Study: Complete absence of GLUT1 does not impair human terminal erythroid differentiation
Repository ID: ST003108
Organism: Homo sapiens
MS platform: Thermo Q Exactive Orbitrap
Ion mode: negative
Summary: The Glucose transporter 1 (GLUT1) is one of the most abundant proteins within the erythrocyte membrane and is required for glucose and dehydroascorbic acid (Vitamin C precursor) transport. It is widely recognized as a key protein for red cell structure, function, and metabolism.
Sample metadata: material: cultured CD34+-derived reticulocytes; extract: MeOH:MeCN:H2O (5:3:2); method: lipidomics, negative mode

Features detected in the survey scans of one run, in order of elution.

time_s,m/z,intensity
221,208.950,9.3e4
221,789.771,3.5e4
221,606.449,2.7e4
221,680.479,2.6e4
221,327.181,1.7e4
221,212.129,1.7e4
221,243.087,1.6e4
221,167.071,1.6e4
221,283.229,1.6e4
222,549.562,4.7e4
222,1173.761,3.9e4
222,127.050,2.2e4
222,228.124,1.9e4
223,759.761,6.4e4
223,465.468,2.4e4
223,301.130,2.1e4
223,453.395,1.6e4
223,197.093,1.5e4
223,704.570,1.1e5
223,683.584,9.2e4
223,145.864,3.6e4
223,243.894,3.4e4
223,225.186,2.0e4
223,236.105,1.7e4
224,170.081,1.9e4
224,1177.785,1.8e4
224,325.312,1.7e4
224,831.819,3.0e4
224,231.124,1.6e4
224,577.594,4.4e4
224,479.484,3.8e4
224,503.202,1.7e4
224,270.216,1.4e4
225,591.609,5.0e4
225,691.520,2.9e4
225,706.573,2.0e4
225,761.391,1.6e4
225,156.066,1.5e4
226,782.547,2.8e4
226,493.500,2.3e4
